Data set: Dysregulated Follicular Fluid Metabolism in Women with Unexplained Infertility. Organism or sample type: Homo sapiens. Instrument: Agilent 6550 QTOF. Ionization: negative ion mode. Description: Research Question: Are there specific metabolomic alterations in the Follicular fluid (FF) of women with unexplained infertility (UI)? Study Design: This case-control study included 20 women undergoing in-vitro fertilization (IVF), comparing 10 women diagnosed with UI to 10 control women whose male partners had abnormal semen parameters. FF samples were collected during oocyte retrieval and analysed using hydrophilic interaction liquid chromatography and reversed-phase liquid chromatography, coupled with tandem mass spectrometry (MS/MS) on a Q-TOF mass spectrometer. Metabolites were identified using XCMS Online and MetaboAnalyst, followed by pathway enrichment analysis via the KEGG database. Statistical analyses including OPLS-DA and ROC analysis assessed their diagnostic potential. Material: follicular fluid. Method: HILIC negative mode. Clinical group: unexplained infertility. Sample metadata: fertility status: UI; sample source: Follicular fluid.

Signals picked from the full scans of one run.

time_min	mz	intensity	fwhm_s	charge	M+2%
13.24	481.3527	2.2e3	12	-	-
13.24	537.4156	2.2e3	10	-	-
13.24	194.9045	2.1e3	18	-	-
13.24	462.1771	1.9e3	15	-	-
13.24	339.1995	1.8e3	75	-	-
13.24	437.3266	1.8e3	8	-	-
13.24	215.0554	1.7e3	41	-	-
13.24	267.0091	1.7e3	17	-	-
13.24	439.3428	1.6e3	11	-	-
13.24	417.2131	1.6e3	11	-	-
13.24	489.3573	1.5e3	11	-	-
13.24	245.0930	1.5e3	15	-	-
13.24	357.0835	1.5e3	7	-	-
13.24	267.0701	1.4e3	33	-	-
13.24	308.0975	1.3e3	10	-	-
13.24	497.2787	1.3e3	8	-	-
13.24	166.8338	1.3e3	11	-	-
13.24	110.9589	1.2e3	14	-	-
13.24	358.9898	1.2e3	12	-	-
13.24	319.2646	1.2e3	11	-	-
13.29	174.9497	1.1e4	9	-	-
13.29	154.9467	1.0e4	13	-	-
13.29	172.9575	7.8e3	10	-	-
13.29	247.0360	6.8e3	37	-	-
13.29	156.9420	3.4e3	11	-	-
13.29	268.9003	1.8e3	7	-	-
13.29	336.8987	1.7e3	13	-	-
13.33	314.9035	1.5e3	15	-	-
13.44	200.9509	1.3e3	76	-	-
13.64	199.9536	1.1e3	29	-	-
14.02	197.9573	1.5e3	126	-	-
14.09	247.0368	1.1e3	8	-	-
14.27	448.3058	2.6e3	65	-	-
14.62	178.0498	6.0e3	36	1	-
14.67	134.0605	1.2e3	30	-	-
14.92	247.0394	1.6e3	32	-	-
15.00	136.0393	2.7e3	23	-	-
15.05	108.0445	1.3e3	26	-	-
15.07	218.9949	2.2e3	78	-	-
15.09	314.9047	1.2e3	63	-	-
15.17	154.0500	1.5e3	23	-	-
15.24	175.0386	1.1e3	8	-	-
15.49	176.9483	1.7e3	23	-	-
15.65	260.9172	2.1e3	71	-	-
15.66	272.9330	1.2e3	28	-	-
15.97	173.9570	1.5e3	59	-	-
16.05	176.0117	1.1e3	30	-	-
16.11	257.9240	2.8e3	110	-	-
16.16	154.9465	1.5e4	68	-	-
16.16	311.1678	3.9e3	98	-	-
16.16	175.9508	1.2e3	56	-	-
16.20	292.8907	4.5e3	59	-	-
16.20	288.9076	3.7e3	51	-	-
16.20	235.9190	2.7e3	45	-	-
16.20	218.9906	2.2e3	33	-	-
16.20	115.9196	1.5e3	52	-	-
16.20	211.9305	1.1e3	28	-	-
16.22	234.9195	1.8e4	50	-	-
16.22	248.9721	1.7e4	92	1	-
16.22	247.0393	8.1e3	44	1	45
16.22	210.9304	7.8e3	48	-	-
16.22	156.9420	4.9e3	68	1	-
16.22	286.9114	4.9e3	48	-	-
16.22	214.9134	2.7e3	57	-	-
16.22	212.9282	1.6e3	56	-	-
16.22	116.9268	1.4e3	78	-	-
16.24	232.9239	2.4e4	49	-	-
16.24	208.9337	1.2e4	55	-	-
16.24	236.9168	3.9e3	50	1	-
16.24	176.9485	2.0e3	43	-	-
16.24	294.8868	1.9e3	58	-	-
16.24	338.8944	1.3e3	54	-	-
16.24	310.9014	1.3e3	44	-	-
16.24	337.8982	1.2e3	55	-	-
16.27	172.9572	1.2e4	63	-	-
16.27	268.9007	2.5e3	51	-	-
16.27	259.9199	2.2e3	107	-	-
16.27	194.9055	2.2e3	65	-	-
16.27	216.9086	1.4e3	37	-	-
16.27	335.9026	1.2e3	38	-	-
16.27	135.8939	1.2e3	77	-	-
16.27	332.9157	1.1e3	66	-	-
16.29	258.9204	1.0e4	122	-	-
16.29	276.9311	1.9e3	119	-	-
16.29	200.9508	1.7e3	109	-	-
16.29	186.9741	1.4e3	60	-	-
16.29	278.9291	1.2e3	36	-	-
16.29	287.9112	1.1e3	27	-	-
16.31	233.9233	3.6e3	49	-	-
16.31	330.9187	2.0e3	100	-	-
16.31	155.9459	1.8e3	67	-	-
16.31	215.0027	1.4e3	73	-	-
16.31	266.9856	1.3e3	37	-	-
16.31	250.9954	1.1e3	42	-	-
16.36	336.8980	3.1e3	69	-	-
16.36	260.9167	2.4e3	59	-	-
16.36	274.8808	1.8e3	46	-	-
16.36	254.9867	1.5e3	28	-	-
16.36	290.9050	1.5e3	50	-	-
16.36	266.9886	1.3e3	26	-	-
